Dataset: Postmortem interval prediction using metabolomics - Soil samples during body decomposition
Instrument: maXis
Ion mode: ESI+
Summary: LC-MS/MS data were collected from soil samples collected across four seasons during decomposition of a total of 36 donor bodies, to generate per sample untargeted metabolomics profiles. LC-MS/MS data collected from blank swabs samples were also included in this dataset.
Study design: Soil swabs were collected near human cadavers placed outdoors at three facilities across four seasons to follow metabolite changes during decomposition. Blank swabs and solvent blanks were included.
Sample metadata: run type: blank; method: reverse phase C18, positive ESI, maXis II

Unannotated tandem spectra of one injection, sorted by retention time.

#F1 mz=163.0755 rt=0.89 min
MZ: 163.0782 105.0302 104.9976
int: 100.0 63.6 12.8

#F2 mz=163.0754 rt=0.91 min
MZ: 105.0315 128.0567
int: 100.0 59.6

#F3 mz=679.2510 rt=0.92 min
MZ: 365.1325 337.1030 366.1374 338.1114 339.0879 337.0251 366.2349 163.0811 365.0460 364.9148 147.0402 335.1678
int: 100.0 74.8 22.9 7.7 4.2 3.5 3.1 2.9 2.8 2.6 2.1 2.0

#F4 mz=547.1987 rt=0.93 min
MZ: 337.1044 338.1078 233.0798 233.0577 337.0265 339.1122 234.0846 303.0103 511.1468 247.2138 358.9259 365.1441 187.0552 261.0881
int: 100.0 20.0 17.6 7.0 5.8 4.1 3.4 3.3 3.1 3.0 3.0 2.8 2.6 2.2

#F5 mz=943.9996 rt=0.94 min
MZ: 943.9943 711.5195 377.8958 565.9683 339.2325 563.1942 433.9374 229.9272 365.0668 320.9134 941.4189 941.9796 629.0612 566.9105
int: 100.0 7.7 7.5 7.5 6.9 6.9 6.8 6.2 6.0 5.9 5.6 5.6 4.9 4.8

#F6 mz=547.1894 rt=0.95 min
MZ: 337.1010 338.1064 233.0782 337.0509 338.0794 337.0048 363.0249 133.9674 393.0653 339.1980 339.1180 409.0576 234.0797 337.2150
int: 100.0 12.0 11.9 9.4 7.8 4.7 3.7 3.7 3.1 3.0 2.7 2.6 2.5 2.5

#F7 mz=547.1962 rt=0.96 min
MZ: 337.1033 338.1123 233.0759 338.0843 234.0777 337.0272 337.8294 464.1888 339.0923 168.0597 336.9507 365.1279 526.9812
int: 100.0 35.3 12.0 6.7 4.2 3.1 2.6 2.4 2.3 2.2 2.2 2.1 2.0

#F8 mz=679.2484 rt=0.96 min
MZ: 365.1341 337.1033 366.1349 338.1162 339.1204 366.0714 396.2424 365.0212 336.9482 367.1456 267.0388 188.0560
int: 100.0 89.6 27.5 16.4 6.8 4.9 3.9 3.8 3.3 2.5 2.4 2.1

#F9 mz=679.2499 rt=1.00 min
MZ: 365.1335 337.1046 366.1383 338.1102 365.0449 337.0188 367.1363
int: 100.0 53.4 23.1 10.8 6.2 3.3 2.4

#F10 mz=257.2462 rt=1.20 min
MZ: 257.2484 179.1144 105.0297 199.0803 189.0480 197.0006 239.0860 191.1478 195.0987 250.9404 239.1295 241.1449 117.0896 215.0089
int: 100.0 15.4 13.2 13.2 11.7 11.1 9.5 9.3 9.3 9.3 8.9 8.4 7.6 5.8

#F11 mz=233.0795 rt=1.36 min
MZ: 233.0781 233.0287 233.0100 233.1890
int: 100.0 10.9 5.5 2.5

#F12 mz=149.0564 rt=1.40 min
MZ: 149.0589 105.0357 122.0215 132.9127
int: 100.0 29.3 10.1 3.3

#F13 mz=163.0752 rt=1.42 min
MZ: 163.0724 139.9817 105.0359 158.9879
int: 100.0 12.3 11.2 5.3

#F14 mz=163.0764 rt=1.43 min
MZ: 105.0350 163.0726
int: 100.0 72.9

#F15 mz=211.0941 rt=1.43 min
MZ: 149.0618 211.0916 150.0573 105.0335 105.0186 111.1127 95.0844 162.0028
int: 100.0 50.2 40.8 33.5 33.1 20.4 17.1 9.8

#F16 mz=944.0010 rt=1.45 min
MZ: 943.9951 480.4626 362.7496 924.0270 663.3088 941.0326 520.0676 940.8942 233.0892 941.4908 573.1212 902.0099 941.2957 556.2066
int: 100.0 10.6 8.1 7.8 6.9 6.7 6.1 6.1 6.0 5.5 5.4 4.7 4.4 4.1

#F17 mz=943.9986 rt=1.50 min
MZ: 943.9896 547.5425 483.1542 366.1522 337.0768 941.0126 625.3338 481.4696 195.1044 480.4848 893.0427 419.9417 420.8370 625.2874
int: 100.0 12.6 8.8 7.4 6.9 6.9 6.8 6.6 6.3 6.2 5.7 5.2 5.0 5.0

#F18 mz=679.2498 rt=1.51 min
MZ: 365.1393 337.1015 366.1410 365.0709 338.1068 337.0391 367.1420 365.6711 364.9342 365.0170 367.1091 525.1359 338.1924 398.1473
int: 100.0 55.2 21.6 11.9 5.7 4.1 3.7 3.3 2.9 2.9 2.5 2.3 2.2 2.2

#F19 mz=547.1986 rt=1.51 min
MZ: 337.1087 338.1123 233.0757 337.2017 339.1319 545.4145 337.0137 199.0236 336.9508 365.1077 284.8925 213.0977 338.0543 542.1493
int: 100.0 16.2 15.8 5.4 4.7 4.1 4.0 3.6 3.6 3.6 3.3 3.2 3.0 2.9

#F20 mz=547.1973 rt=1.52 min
MZ: 337.0975 338.0965 233.0753 337.0400 337.0074 217.0340 504.9300 263.0983 263.1363 469.9396 336.9652 355.1887 505.1748 247.0707
int: 100.0 22.4 15.0 7.3 4.2 3.6 3.5 3.2 3.1 3.0 2.9 2.9 2.6 2.5

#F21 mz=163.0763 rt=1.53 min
MZ: 163.0728 105.0337 131.0681
int: 100.0 49.2 3.7

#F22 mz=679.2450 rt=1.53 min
MZ: 365.1349 337.1039 366.1375 338.1126 338.0874 367.1495 365.0356 339.0744
int: 100.0 51.2 23.2 12.4 9.1 4.6 3.4 2.6

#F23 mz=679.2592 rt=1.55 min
MZ: 365.1315 337.1031 366.1357 338.1113 365.0552 339.1118 365.0072 364.9767 367.1565
int: 100.0 60.5 15.8 11.8 6.1 3.5 2.7 2.3 2.2

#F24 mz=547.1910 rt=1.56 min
MZ: 337.1034 338.1097 233.0741 435.0585 235.0738 233.0459 339.2264 337.0007 234.0592 338.0172 336.9729 339.0924 509.2368 338.0486
int: 100.0 28.6 19.5 3.2 2.9 2.9 2.9 2.7 2.5 2.5 2.3 2.3 2.1 2.1

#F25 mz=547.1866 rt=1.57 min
MZ: 337.1037 338.1066 233.0730 337.0497 338.0832 261.1243 469.1902 337.0159 233.1258 454.7766 407.0757 217.1527 235.0829 345.3596
int: 100.0 17.4 10.1 10.0 9.9 5.5 4.3 4.2 3.9 3.7 3.4 3.1 3.1 3.1

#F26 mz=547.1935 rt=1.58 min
MZ: 337.1035 338.1073 233.0771 149.0592 336.9998 234.0778 338.0251 339.1075 246.9109 177.0001 372.2318 185.2264 233.0183 234.1413
int: 100.0 20.1 14.7 5.1 4.4 3.4 3.1 3.1 2.9 2.7 2.5 2.4 2.4 2.4

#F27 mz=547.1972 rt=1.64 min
MZ: 337.1029 338.1070 233.0788 233.0567 163.0772 115.9401 234.0576 339.1116 339.0259 350.8921 299.1152 235.1017
int: 100.0 27.4 16.7 7.3 3.7 3.6 3.5 3.5 2.7 2.5 2.4 2.2

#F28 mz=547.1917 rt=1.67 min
MZ: 337.1025 233.0769 338.1013 389.1356 235.0824 234.1025 340.0724 163.0705 446.2952 365.1530
int: 100.0 15.8 13.9 2.9 2.8 2.3 2.2 2.1 2.1 2.1

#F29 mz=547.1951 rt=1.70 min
MZ: 337.1017 233.0752 338.1041 337.0421 234.0919 250.8924 338.8835 233.0312 232.9770 337.2075 151.0710 338.0451 340.1135 343.1674
int: 100.0 14.3 14.3 12.6 5.6 4.0 3.7 3.7 3.6 3.5 3.1 2.9 2.8 2.5

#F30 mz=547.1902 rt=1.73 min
MZ: 337.1039 338.1037 233.0728 321.9351 233.0199 249.9293 355.2257 198.1405 339.0873 389.0462 415.0981 180.7920 529.0208 189.1487
int: 100.0 26.5 17.7 3.6 3.2 3.2 3.1 3.0 2.8 2.7 2.7 2.6 2.4 2.3

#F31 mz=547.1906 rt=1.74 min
MZ: 337.1019 338.1018 233.0778 338.0586 234.0765 511.1649 149.0574 311.1996 340.1104 341.9319 189.0383 336.9626 278.9317 365.1312
int: 100.0 14.1 13.3 7.6 6.7 6.2 5.6 4.0 3.6 3.5 3.4 3.4 3.2 3.2

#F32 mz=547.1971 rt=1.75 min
MZ: 337.1032 338.1050 233.0754 339.0920 337.0293 233.0491 371.2165 541.1138 525.1331 523.6657 81.0157 234.0779 234.9292 411.2040
int: 100.0 17.9 10.4 7.5 4.2 3.6 3.2 3.2 3.0 2.9 2.6 2.5 2.4 2.4

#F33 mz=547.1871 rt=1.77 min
MZ: 337.1022 233.0758 338.1111 337.0364 339.1175 365.1469 339.2080 336.1813 511.2522 133.9644 248.2136 339.0804 234.0793 291.0305
int: 100.0 23.8 21.6 10.7 7.4 6.0 4.7 4.0 3.6 3.4 3.3 3.3 3.0 2.9

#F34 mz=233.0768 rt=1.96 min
MZ: 233.0766 105.0335 215.0228 174.0490 160.9554 174.0964 143.1045
int: 100.0 4.8 3.6 2.2 2.2 1.8 0.6

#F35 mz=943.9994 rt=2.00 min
MZ: 944.0070 337.0955 940.9540 480.3378 663.2949 653.2321 192.1191 633.3182 561.9284 294.1641 521.0137 902.0367 920.3456 405.1960
int: 100.0 14.5 9.6 7.2 7.2 7.0 6.9 6.0 5.8 5.7 5.7 5.1 5.1 4.9

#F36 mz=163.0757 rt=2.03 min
MZ: 163.0727 105.0322 139.9779 123.9484 106.0306
int: 100.0 38.7 14.6 10.9 8.5

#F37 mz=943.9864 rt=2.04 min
MZ: 943.9894 901.9861 399.0926 267.0106 360.2536 565.1348 424.9365 941.0461 572.9128 940.9865 403.9218 647.0079 389.0173 657.8935
int: 100.0 10.0 9.6 7.1 7.1 7.1 6.4 6.3 5.9 5.3 5.2 4.9 4.8 4.5

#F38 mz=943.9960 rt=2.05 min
MZ: 943.9990 755.1221 224.0543 677.9422 213.2413 545.9788 530.4979 867.9832 565.9364 657.9468 315.9462 566.9522 424.4872 790.0074
int: 100.0 9.6 8.0 7.9 7.6 7.3 7.1 7.0 6.7 6.0 5.8 5.8 5.4 5.2

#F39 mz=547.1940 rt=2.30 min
MZ: 337.1012 338.1076 233.0744 338.0562 339.0986 261.1178 304.0284 149.0615 283.0149 510.3224 391.9292 339.2168 321.9095 434.9859
int: 100.0 25.0 14.1 6.8 5.0 4.8 4.5 4.3 4.0 4.0 3.6 3.5 3.1 3.1

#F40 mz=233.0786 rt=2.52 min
MZ: 233.0769 201.0811 105.0370 215.0219 178.9987 211.0076 160.9871 217.0905 197.0140 199.8612
int: 100.0 3.3 3.0 2.8 2.6 2.6 2.1 2.1 2.0 2.0

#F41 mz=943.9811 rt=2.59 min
MZ: 943.9780 467.0567 337.1200 175.9817 355.0775 789.9889 628.0452 738.8795 433.9453 593.0602 658.0136 663.3472 613.7969 713.4991
int: 100.0 18.3 18.1 13.9 11.2 10.8 10.2 10.2 10.0 9.6 9.1 8.9 8.7 8.7

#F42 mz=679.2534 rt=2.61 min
MZ: 365.1360 337.1009 366.1393 338.1031 337.0321 366.0568 367.1281 339.0992 338.0596
int: 100.0 46.2 26.0 12.4 5.5 4.0 3.2 2.5 2.3

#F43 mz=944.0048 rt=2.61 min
MZ: 424.4866 285.0502 746.0063 545.9509 480.9673 657.8828 790.0176 321.9370 338.0880 454.9174 545.9232 941.2606 424.9626 635.0471
int: 100.0 71.8 58.3 55.3 52.4 50.5 50.5 49.5 49.5 48.5 48.5 47.6 46.6 44.6

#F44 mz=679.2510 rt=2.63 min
MZ: 365.1324 337.1018 366.1321 338.1062 365.0648 367.1423 339.1035 337.0206
int: 100.0 52.4 14.7 13.6 6.1 3.5 3.4 3.3

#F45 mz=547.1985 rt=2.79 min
MZ: 337.1041 338.1056 233.0803 339.1147 336.8708
int: 100.0 18.2 12.8 3.6 2.1

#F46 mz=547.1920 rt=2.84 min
MZ: 337.1026 338.1010 233.0788 337.0267 339.1023 336.8916 392.0842 337.2068 513.1084 156.9882
int: 100.0 22.5 20.5 7.6 3.8 2.4 2.3 2.2 2.2 2.0

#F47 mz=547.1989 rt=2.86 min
MZ: 337.1030 338.1143 233.0780 234.0825 329.1151 339.2203 527.0092 339.1020 113.9685 209.7566 415.8834 509.2004 507.2308 115.9517
int: 100.0 28.3 23.7 5.2 3.3 3.1 2.8 2.4 2.4 2.3 2.3 2.2 2.2 2.1

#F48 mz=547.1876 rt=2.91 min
MZ: 337.1008 338.1047 233.0791 233.0616 339.1236 339.0977 234.0605 233.0205 526.9882 234.0767 338.0356 521.0211 489.1053 133.9690
int: 100.0 17.1 11.9 9.1 4.5 4.2 4.0 3.9 3.5 3.0 2.8 2.8 2.5 2.5

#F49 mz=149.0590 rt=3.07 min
MZ: 149.0613 105.0307
int: 100.0 10.9

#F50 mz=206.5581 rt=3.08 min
MZ: 105.0316 106.8944 178.9919 205.0531 160.9863 190.0467 105.1373
int: 100.0 27.0 25.7 21.7 17.3 14.6 5.3

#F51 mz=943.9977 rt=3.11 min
MZ: 943.9973 368.4492 566.9183 424.9557 663.3285 337.0728 662.1862 636.1171 602.0508 267.1155 437.0974 565.9550 456.8610 621.0739
int: 100.0 8.7 7.5 7.4 6.9 6.2 6.2 5.9 5.8 5.7 5.7 5.5 5.2 5.2

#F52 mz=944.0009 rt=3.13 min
MZ: 943.9931 424.3782 677.9916 480.4866 447.0556 565.9723 337.0880 435.0353 661.3035 426.4176 510.9938 566.9642 583.0449 347.0037
int: 100.0 12.3 9.3 6.4 6.3 5.8 5.7 5.6 5.3 5.2 5.0 4.7 4.6 4.5

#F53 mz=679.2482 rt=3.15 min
MZ: 365.1328 337.1042 366.1370 338.1056 365.0669 367.1436 337.0229 339.0951
int: 100.0 62.8 25.5 19.9 8.0 6.4 3.3 3.0

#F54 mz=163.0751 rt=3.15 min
MZ: 163.0761 105.0350
int: 100.0 31.2

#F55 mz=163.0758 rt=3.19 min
MZ: 105.0340 116.0783
int: 100.0 36.0

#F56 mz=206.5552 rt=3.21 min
MZ: 105.0342 182.9943 95.0851 90.9518 109.1018 197.0174 106.9393 99.0478
int: 100.0 35.6 30.2 24.8 24.8 24.8 20.3 19.8

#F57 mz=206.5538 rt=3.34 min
MZ: 105.0323 200.9806 194.9703 176.9896 125.0942 189.0891 179.0014
int: 100.0 21.3 17.2 13.8 13.1 13.1 5.2

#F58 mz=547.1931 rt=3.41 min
MZ: 337.1022 233.0790 338.1054 337.0576 519.2771 262.0655 115.9578 336.9924 304.9168 485.2956 242.9881 339.1119 134.9643 373.0423
int: 100.0 22.4 19.3 18.2 5.6 3.7 3.5 3.4 3.0 2.9 2.9 2.9 2.7 2.7

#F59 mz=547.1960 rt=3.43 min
MZ: 337.1043 338.1093 233.0832 233.0674 337.0400 339.0971 267.1227 299.9301 119.9854 255.0596 250.8981 317.0628 338.0349 265.0736
int: 100.0 19.1 15.1 12.8 6.0 4.5 2.8 2.8 2.7 2.6 2.5 2.4 2.3 2.1

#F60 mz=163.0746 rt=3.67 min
MZ: 105.0378 91.0437 117.0665 114.0526
int: 100.0 48.2 45.4 17.6

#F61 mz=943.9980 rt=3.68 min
MZ: 943.9869 935.8851 337.1036 461.0170 537.0773 808.0024 643.0590 479.0945 232.9209 295.0255 565.9714 942.2322 659.1269 338.0881
int: 100.0 9.1 7.7 7.2 5.8 5.8 5.4 5.0 4.9 4.9 4.7 4.7 4.3 4.2

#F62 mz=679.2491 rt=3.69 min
MZ: 365.1354 337.1029 366.1394 338.1036 367.1325 337.0370 339.1155
int: 100.0 60.7 16.1 12.8 3.5 2.9 2.2

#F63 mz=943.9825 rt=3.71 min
MZ: 943.9962 337.1016 424.4492 256.9673 543.2203 901.9767 480.4669 439.0867 558.7976 545.8835 552.6528 339.1905 239.0830 547.1608
int: 100.0 9.8 8.9 8.8 8.0 8.0 7.7 7.0 6.6 6.4 6.3 6.1 5.8 5.7

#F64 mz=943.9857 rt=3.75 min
MZ: 943.9825 338.1145 724.1365 322.9111 435.0700 633.5035 635.9922 445.2319 235.0924 895.3820 572.1302 586.9266 433.9236 789.9703
int: 100.0 10.6 9.4 9.1 9.1 8.3 7.9 7.7 7.6 7.4 6.6 6.6 6.4 6.4

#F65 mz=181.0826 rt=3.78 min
MZ: 181.0788 159.9639 97.9921 141.9659 177.9729 113.1190 131.9418 161.0775
int: 100.0 35.9 28.9 22.7 22.7 19.4 12.1 4.0

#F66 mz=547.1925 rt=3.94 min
MZ: 337.1042 338.1064 233.0791 339.1082 129.0221 339.1373 365.1233 154.9399 232.9917 331.2177 336.9630 249.0425 259.0482 182.0896
int: 100.0 18.9 14.5 3.8 3.6 3.6 3.3 2.7 2.7 2.5 2.5 2.4 2.2 2.2

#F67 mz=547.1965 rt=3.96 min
MZ: 337.1049 233.0805 338.1033 234.0838 133.9704 547.1967 508.0135 321.9435 254.9723 272.0065 337.9408 232.0559 337.1610 337.1949
int: 100.0 14.8 12.2 9.7 4.1 3.7 3.5 3.4 3.3 3.2 3.2 3.0 2.8 2.5

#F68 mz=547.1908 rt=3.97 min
MZ: 337.1025 233.0777 338.0984 233.0367 337.0003 339.1170 339.0746 237.2062 361.9181 338.0598 233.1122 335.1911 336.9353 389.0825
int: 100.0 24.3 18.2 6.8 4.8 4.8 4.7 4.1 4.0 3.6 3.5 3.3 3.3 3.3

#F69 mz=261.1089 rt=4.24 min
MZ: 261.1068 183.1387
int: 100.0 3.6

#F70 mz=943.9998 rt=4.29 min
MZ: 767.6998 364.9226 346.9950 233.0789 509.8963 566.8407 393.7964 480.4876 538.9551 901.2687 335.0244 622.9675 255.0157 565.9575
int: 100.0 82.8 78.1 68.7 62.5 60.9 59.4 57.8 56.2 56.2 53.1 53.1 48.4 48.4

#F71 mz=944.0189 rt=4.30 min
MZ: 944.0071 383.9142 940.9760 367.0663 667.0405 672.8427 365.1400 548.7781 591.2211 399.1100 337.1062 341.1996 552.9349 518.0917
int: 100.0 13.7 13.3 12.5 12.3 10.6 10.4 9.8 9.6 9.4 8.5 8.1 7.9 7.5

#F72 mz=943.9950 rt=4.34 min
MZ: 943.9930 337.1135 338.1133 741.0687 630.9257 369.0271 581.2861 418.6744
int: 100.0 11.2 6.4 6.4 5.4 4.0 3.8 2.9

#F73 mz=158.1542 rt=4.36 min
MZ: 141.0561 95.0864 100.0725 133.9636
int: 100.0 82.3 70.6 63.2

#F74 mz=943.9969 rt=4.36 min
MZ: 943.9891 857.5468 460.4904 515.9944 337.9355 477.9919 337.1171 791.6478 370.2343 407.0414 772.9819 311.1396 433.0405 87.9996
int: 100.0 12.6 12.3 12.3 10.9 10.9 10.4 9.9 9.6 9.6 9.6 9.1 8.9 8.6

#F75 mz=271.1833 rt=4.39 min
MZ: 271.1871 233.0312 247.0316 185.0540 157.0753 248.0552 242.9213 195.1753
int: 100.0 11.1 10.1 8.1 7.9 7.9 6.6 6.3

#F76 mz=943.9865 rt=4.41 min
MZ: 943.9870 438.8887 788.1193 233.0806 759.9243 676.9929 565.9338 921.9990 312.9762 337.0733 746.8633 928.7670 611.9587 789.9500
int: 100.0 11.3 9.8 8.8 7.9 6.7 6.4 6.2 5.7 5.7 4.8 4.5 3.3 3.1

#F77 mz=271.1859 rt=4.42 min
MZ: 271.1856 203.0486 245.0139 109.1036 254.1677 163.0789 247.0891 174.8986 105.0379 269.1118 242.9486
int: 100.0 9.4 7.9 7.1 6.6 5.5 5.3 4.9 4.7 4.7 2.6

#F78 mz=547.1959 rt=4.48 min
MZ: 337.1020 338.1061 233.0760 339.1024 336.9926 337.0243 307.1759 338.0303 513.1870 511.0758 234.0704 365.1425 391.0569 452.8980
int: 100.0 18.1 12.3 8.3 4.5 4.0 3.3 3.2 3.1 2.8 2.8 2.8 2.7 2.6

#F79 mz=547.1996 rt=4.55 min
MZ: 337.0994 338.1040 233.0812 339.1059 233.0442 337.0146 133.9709 529.5026 338.0085 523.1459 336.9951 251.0266 247.9358 531.0399
int: 100.0 24.0 23.3 8.1 6.9 6.6 6.0 6.0 5.8 5.7 5.6 5.4 5.2 5.2

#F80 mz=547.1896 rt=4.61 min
MZ: 337.1038 338.1057 233.0780 337.0344 330.8924 233.0552 339.0950 338.1600 147.9459 365.1451 340.1713 353.0071 476.9875 336.8212
int: 100.0 24.7 19.0 10.6 7.6 7.4 7.3 5.6 5.1 4.7 4.4 4.4 4.4 3.9

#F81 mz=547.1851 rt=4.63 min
MZ: 337.1010 338.1097 233.0684 337.0519 337.0193 500.1699 509.4901 166.9372 285.0693 303.1013 271.0694 338.0294 339.0327 339.0971
int: 100.0 13.1 11.2 8.0 4.3 3.5 3.3 3.1 2.9 2.7 2.6 2.6 2.5 2.5

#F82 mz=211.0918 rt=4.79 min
MZ: 149.0608 105.0395 105.0739 167.0766 150.0585 106.0364 149.0339 190.1613
int: 100.0 22.7 19.4 14.8 11.5 8.2 7.0 5.5

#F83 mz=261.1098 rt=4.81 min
MZ: 261.1104 203.0524 214.9108 171.1088 154.0928 243.1572 247.0770 182.0744
int: 100.0 7.3 5.6 5.2 4.8 4.8 4.1 2.6

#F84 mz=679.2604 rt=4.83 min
MZ: 365.1346 337.1048 366.1388 338.1061 337.0341 367.1437 365.0170
int: 100.0 46.5 20.2 13.7 5.3 3.9 2.2

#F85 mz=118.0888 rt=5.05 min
MZ: 118.0862 103.9494
int: 100.0 16.2

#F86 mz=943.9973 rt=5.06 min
MZ: 944.0008 521.0308 411.1778 789.9811 483.0003 658.8845 616.1889 694.0456 940.4609 928.0781 367.1338 865.1510 900.5821 511.1696
int: 100.0 13.8 8.0 8.0 7.8 7.6 7.4 7.4 7.4 7.0 6.8 6.8 6.6 6.4

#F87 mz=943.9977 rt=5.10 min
MZ: 337.0984 337.0338 318.9683 573.0759 390.3410 233.0833 601.2857 472.0193 831.5441 740.1730 504.1068 373.0746 734.9587 922.5713
int: 100.0 52.2 37.0 31.9 29.7 29.0 26.1 23.9 23.9 22.5 20.3 15.2 13.8 12.3

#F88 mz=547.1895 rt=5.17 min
MZ: 337.0990 338.1030 233.0782 337.0630 115.9603 332.0321 336.0618 247.9389 339.1372 421.1325 133.9699 227.9152 363.0168 210.8616
int: 100.0 19.4 18.1 13.5 4.4 3.9 3.6 3.5 3.4 3.4 3.3 3.3 3.3 3.1

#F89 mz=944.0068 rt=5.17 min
MZ: 943.9929 367.1683 337.0990 365.1159 226.8634 594.3272 629.1087 233.0778 649.1133 318.0151 635.1036 424.8198 262.1103 902.9811
int: 100.0 11.4 11.2 10.5 9.7 9.3 9.3 8.9 8.9 8.4 7.8 7.6 6.8 5.9

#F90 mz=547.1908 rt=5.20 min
MZ: 337.1023 338.1071 233.0803 233.0491 149.0099 257.9176 339.1082 234.0284 389.1821 526.5106 234.0641 338.0555 365.1436 530.2838
int: 100.0 31.1 17.2 7.5 5.4 4.6 4.5 4.3 4.3 4.2 3.8 3.2 3.1 3.1

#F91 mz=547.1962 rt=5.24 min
MZ: 337.1031 338.1088 233.0816 337.0255 339.1175 233.0433 365.1418 320.9216 232.9953 311.1634 431.2425 319.0936 192.2240 372.2158
int: 100.0 39.9 23.8 6.8 5.8 3.8 3.8 3.7 3.5 3.2 3.2 3.2 2.9 2.8
